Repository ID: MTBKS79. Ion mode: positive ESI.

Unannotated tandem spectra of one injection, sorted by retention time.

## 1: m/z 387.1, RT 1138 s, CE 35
#mass	I
369.0	1.00

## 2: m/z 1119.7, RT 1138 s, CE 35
#mass	I
1091.8	1.00
1083.4	0.66

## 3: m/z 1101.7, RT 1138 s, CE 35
#mass	I
665.3	1.00
1083.6	0.34
647.3	0.33
1043.4	0.25
485.3	0.19
486.2	0.09
607.3	0.07
892.3	0.07
339.3	0.06
988.4	0.05
891.4	0.05
970.5	0.05
504.3	0.05
514.2	0.04
745.3	0.04
632.3	0.03
834.4	0.03
357.2	0.03
859.3	0.02
1073.5	0.02
535.3	0.02
598.2	0.02

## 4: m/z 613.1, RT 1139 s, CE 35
#mass	I
410.0	1.00
450.2	0.03
399.3	0.02
451.3	0.02
400.2	0.02

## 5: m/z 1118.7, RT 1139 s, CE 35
#mass	I
1101.8	1.00
905.2	0.76
1078.0	0.47
941.1	0.47
366.3	0.11

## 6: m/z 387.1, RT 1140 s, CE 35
#mass	I
369.0	1.00
206.9	0.03

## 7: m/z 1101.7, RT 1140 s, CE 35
#mass	I
665.3	1.00
1083.5	0.31
647.3	0.29
1043.4	0.18
485.2	0.14
607.4	0.09
892.4	0.08
891.4	0.06
970.4	0.05
339.2	0.05
504.3	0.05
486.1	0.04
988.2	0.03
632.2	0.03
637.4	0.02
745.3	0.02
1073.7	0.02
834.4	0.02

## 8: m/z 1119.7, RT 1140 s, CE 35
#mass	I
781.5	1.00
1008.5	0.89
1048.0	0.80
1088.2	0.33
668.5	0.31
1101.7	0.25

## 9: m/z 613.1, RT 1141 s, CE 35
#mass	I
410.1	1.00
450.3	0.02
451.3	0.02
400.3	0.02

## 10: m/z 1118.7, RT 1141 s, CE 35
#mass	I
1007.0	1.00
891.2	0.82
1099.7	0.63
763.5	0.53
826.1	0.48
814.3	0.39
672.2	0.39
1076.0	0.37
1028.5	0.27

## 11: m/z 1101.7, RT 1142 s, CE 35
#mass	I
665.3	1.00
1083.6	0.30
647.2	0.26
485.3	0.18
1043.6	0.16
607.3	0.09
892.3	0.08
486.3	0.07
339.1	0.06
891.3	0.06
970.3	0.05
598.5	0.05
504.3	0.05
988.5	0.04
1043.0	0.04
391.2	0.04
536.2	0.03
859.3	0.03
1073.7	0.03
632.2	0.03
745.3	0.03
834.4	0.03
357.2	0.02

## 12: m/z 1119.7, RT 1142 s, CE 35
#mass	I
765.2	1.00
1091.6	0.84
733.0	0.63
769.5	0.17
559.6	0.16

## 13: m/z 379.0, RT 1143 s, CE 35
#mass	I
311.0	1.00
310.0	0.34

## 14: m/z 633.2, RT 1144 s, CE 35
#mass	I
471.0	1.00
309.0	0.37
291.1	0.17
453.1	0.06
308.3	0.03

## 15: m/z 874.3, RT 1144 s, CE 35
#mass	I
786.5	1.00
800.3	0.81
632.8	0.72
727.2	0.59
729.8	0.50
636.5	0.36
799.1	0.34
308.3	0.32
851.0	0.31
471.1	0.29
791.9	0.23
555.2	0.22
743.5	0.20
744.2	0.20
779.0	0.15
794.8	0.15
421.5	0.12
403.1	0.12
855.0	0.11
691.7	0.10
642.6	0.08
857.1	0.07
319.4	0.06
294.2	0.06
310.2	0.05

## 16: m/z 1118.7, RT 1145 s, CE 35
#mass	I
1091.5	1.00
746.7	0.62
890.7	0.45
937.7	0.16

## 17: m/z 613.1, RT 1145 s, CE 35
#mass	I
410.0	1.00
451.3	0.33
450.3	0.28
399.3	0.22
400.2	0.22
448.2	0.20
398.3	0.19
449.3	0.13
397.3	0.09
580.3	0.09
595.3	0.07
438.2	0.07
569.1	0.05
318.2	0.05
452.2	0.04
369.1	0.04
437.2	0.04
439.3	0.04
196.2	0.03
368.3	0.03
371.3	0.03
594.2	0.03
596.2	0.03
401.2	0.03
370.4	0.03
578.6	0.03
198.1	0.02
195.2	0.02

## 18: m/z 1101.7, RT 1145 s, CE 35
#mass	I
665.2	1.00
647.3	0.32
1083.6	0.31
1043.4	0.20
485.3	0.19
607.3	0.10
486.2	0.09
970.5	0.08
892.4	0.07
891.4	0.07
504.3	0.05
339.2	0.04
391.3	0.04
834.2	0.04
632.3	0.04
745.2	0.03
988.4	0.03
372.1	0.03
514.2	0.03
598.3	0.03

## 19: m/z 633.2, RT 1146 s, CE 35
#mass	I
471.1	1.00
309.1	0.37
291.0	0.20
308.5	0.11
453.2	0.05

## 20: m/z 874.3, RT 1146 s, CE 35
#mass	I
800.4	1.00
801.5	0.82
798.8	0.74
793.2	0.73
768.7	0.58
786.4	0.52
744.5	0.50
844.6	0.44
526.2	0.35
856.5	0.33
732.3	0.32
857.5	0.29
726.0	0.26
620.1	0.25
422.3	0.25
471.1	0.24
515.1	0.24
308.2	0.23
687.6	0.22
823.4	0.16
633.2	0.15
812.6	0.14
637.6	0.13
632.5	0.13
545.1	0.13
491.4	0.11
810.4	0.07

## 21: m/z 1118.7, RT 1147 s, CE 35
#mass	I
1088.5	1.00
1056.5	0.78
1050.2	0.55
908.1	0.47
892.5	0.32
757.4	0.07

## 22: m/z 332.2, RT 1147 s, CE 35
#mass	I
258.1	1.00
315.3	0.60
172.1	0.57
189.2	0.48
144.1	0.35
314.3	0.31
301.2	0.23
158.2	0.13
240.2	0.05
171.3	0.05
259.1	0.04
284.1	0.04
157.1	0.03
115.2	0.02

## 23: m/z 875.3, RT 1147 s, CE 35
#mass	I
744.1	1.00
800.3	0.87
791.9	0.58
821.8	0.49
786.3	0.40
800.9	0.24
388.2	0.22
713.5	0.20
717.6	0.15
815.2	0.14
509.3	0.14
857.4	0.13
730.5	0.13
645.2	0.12
567.4	0.12
813.5	0.11
458.5	0.11
559.5	0.10
672.2	0.10
720.3	0.09
736.4	0.09
615.7	0.08
723.0	0.08
600.5	0.05
632.1	0.05
385.5	0.05
508.5	0.04

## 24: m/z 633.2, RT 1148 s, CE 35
#mass	I
471.1	1.00
309.0	0.50
291.0	0.20
470.5	0.14
453.0	0.08
308.3	0.05

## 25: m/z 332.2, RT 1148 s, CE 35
#mass	I
258.1	1.00
172.0	0.58
315.2	0.57
189.2	0.37
144.1	0.33
314.2	0.24
301.1	0.22
158.1	0.12
259.2	0.06
284.0	0.04
240.2	0.03
157.1	0.03
215.2	0.02
297.2	0.02

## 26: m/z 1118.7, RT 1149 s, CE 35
#mass	I
1090.1	1.00
941.5	0.75
842.5	0.66
956.6	0.53
745.5	0.43
908.6	0.33

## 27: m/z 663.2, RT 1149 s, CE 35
#mass	I
339.0	1.00
501.0	0.67
321.2	0.31
500.4	0.10
261.0	0.03
195.1	0.03
482.9	0.02

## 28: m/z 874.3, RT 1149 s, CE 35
#mass	I
800.4	1.00
852.0	0.51
856.5	0.51
744.2	0.45
772.2	0.45
478.3	0.32
754.8	0.31
633.0	0.30
851.1	0.26
500.1	0.23
308.2	0.21
532.6	0.21
729.8	0.18
786.9	0.17
718.0	0.17
629.0	0.14
712.7	0.14
598.1	0.13
493.2	0.13
538.2	0.12
666.2	0.12
805.8	0.11
632.1	0.11
756.6	0.11
667.6	0.11
830.0	0.11
745.3	0.10
528.4	0.10

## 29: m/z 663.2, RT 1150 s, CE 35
#mass	I
339.1	1.00
501.0	0.86
321.1	0.30
338.4	0.10
482.7	0.04
261.1	0.03

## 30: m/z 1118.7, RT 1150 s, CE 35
#mass	I
1087.3	1.00
366.1	0.37
1007.2	0.29
940.5	0.27
956.9	0.13

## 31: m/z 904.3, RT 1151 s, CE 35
#mass	I
836.6	1.00
886.1	0.79
684.4	0.32
339.0	0.30
338.1	0.28
799.1	0.28
520.3	0.16
471.3	0.15
633.2	0.13

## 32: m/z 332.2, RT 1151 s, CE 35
#mass	I
258.1	1.00
315.1	0.60
172.2	0.52
189.2	0.42
144.1	0.33
314.2	0.28
301.1	0.20
158.2	0.09
259.1	0.07
171.3	0.04
240.1	0.03
157.2	0.03
215.1	0.02

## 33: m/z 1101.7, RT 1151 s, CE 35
#mass	I
665.2	1.00
647.2	0.29
1083.6	0.29
1043.3	0.21
485.3	0.18
607.4	0.12
891.4	0.07
892.4	0.07
339.3	0.05
504.2	0.05
632.2	0.05
486.2	0.05
970.4	0.04
1073.6	0.04
988.5	0.03
745.2	0.03
598.3	0.03
514.3	0.03
834.4	0.03
619.2	0.02
372.1	0.02

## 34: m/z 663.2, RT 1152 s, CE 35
#mass	I
339.0	1.00
501.0	0.74
321.1	0.33
500.4	0.08
261.1	0.03
483.2	0.02

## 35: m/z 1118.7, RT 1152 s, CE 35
#mass	I
957.7	1.00
745.2	0.17

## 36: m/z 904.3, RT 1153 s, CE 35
#mass	I
859.8	1.00
885.8	0.83
876.3	0.75
789.0	0.62
801.9	0.50
886.5	0.46
555.0	0.43
885.1	0.39
857.1	0.30
815.9	0.23
652.6	0.20
446.3	0.19
580.3	0.16
771.3	0.15
552.4	0.14
703.1	0.13
545.2	0.08

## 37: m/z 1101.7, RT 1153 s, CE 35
#mass	I
665.2	1.00
1083.6	0.32
647.3	0.25
485.3	0.18
1043.5	0.16
607.3	0.09
891.4	0.07
486.3	0.06
970.4	0.05
339.1	0.05
632.2	0.04
892.3	0.04
988.4	0.04
1073.5	0.03
504.4	0.03
834.5	0.03
514.3	0.03
745.3	0.03
391.3	0.03
372.2	0.03
536.3	0.02
875.3	0.02

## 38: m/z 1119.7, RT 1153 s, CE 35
#mass	I
1100.0	1.00
1091.6	0.54
1101.5	0.47
921.4	0.24

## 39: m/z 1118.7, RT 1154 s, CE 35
#mass	I
809.5	1.00
974.7	0.22

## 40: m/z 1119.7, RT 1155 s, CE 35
#mass	I
1075.9	1.00
751.3	0.26

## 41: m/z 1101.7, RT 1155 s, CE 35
#mass	I
665.3	1.00
1083.7	0.30
647.3	0.27
1043.4	0.20
485.3	0.18
607.3	0.11
486.2	0.10
891.4	0.06
339.2	0.05
970.4	0.05
892.4	0.05
514.3	0.04
632.3	0.04
988.6	0.04
504.2	0.04
745.4	0.03
1083.1	0.03
859.3	0.02
391.4	0.02
1073.7	0.02
357.3	0.02

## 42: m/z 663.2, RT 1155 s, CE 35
#mass	I
339.0	1.00
500.9	0.88
321.0	0.37
645.2	0.05
627.2	0.04
483.0	0.03
508.5	0.03
585.2	0.02
448.2	0.02
533.1	0.02

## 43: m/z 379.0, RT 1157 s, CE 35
#mass	I
310.9	1.00
309.9	0.28

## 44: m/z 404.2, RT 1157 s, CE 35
#mass	I
225.1	1.00
205.3	0.60
308.2	0.60
194.8	0.58
298.4	0.50
364.2	0.49
284.2	0.48
173.0	0.41
170.3	0.33
374.2	0.31
291.9	0.24
372.1	0.18
315.0	0.17
360.2	0.17
224.2	0.16
378.1	0.16
385.7	0.13
369.0	0.10

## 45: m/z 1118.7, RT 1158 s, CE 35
#mass	I
897.5	1.00
936.1	0.42
427.4	0.39

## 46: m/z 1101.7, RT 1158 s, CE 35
#mass	I
665.2	1.00
647.3	0.31
1083.5	0.24
1043.3	0.24
485.3	0.16
607.3	0.09
486.3	0.08
892.3	0.08
339.2	0.06
970.5	0.05
391.3	0.05
988.4	0.04
632.3	0.04
891.4	0.03
504.3	0.03
637.3	0.03
1073.5	0.03
834.4	0.03
746.2	0.02
372.2	0.02
859.2	0.02
730.4	0.02
514.3	0.02

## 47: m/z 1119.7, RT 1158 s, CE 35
#mass	I
842.1	1.00
674.3	0.77
609.0	0.51
745.1	0.29
569.8	0.25
1089.4	0.16

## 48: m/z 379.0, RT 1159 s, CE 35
#mass	I
311.0	1.00
310.0	0.33

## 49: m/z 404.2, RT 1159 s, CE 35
#mass	I
395.7	1.00
385.9	0.53
363.0	0.41
361.3	0.36
373.3	0.33
352.1	0.32
225.0	0.27
277.4	0.26
195.3	0.25
307.0	0.24
305.4	0.23
302.1	0.21
386.8	0.21
369.3	0.19
328.4	0.15
372.5	0.14
376.1	0.12
207.1	0.11

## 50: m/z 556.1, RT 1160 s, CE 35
#mass	I
410.0	1.00
162.1	0.05

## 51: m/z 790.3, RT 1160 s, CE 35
#mass	I
548.9	1.00
663.0	0.93
701.3	0.76
773.1	0.75
651.9	0.57
283.1	0.51
610.0	0.48
488.3	0.46
451.2	0.43
738.0	0.43
755.3	0.43
353.5	0.43
753.8	0.40
621.3	0.34
545.8	0.34
635.0	0.33
700.4	0.32
465.6	0.30
475.4	0.27
556.4	0.24
489.3	0.23
482.9	0.23
659.5	0.22
591.5	0.18
575.7	0.18
270.2	0.17
685.3	0.14
441.2	0.12
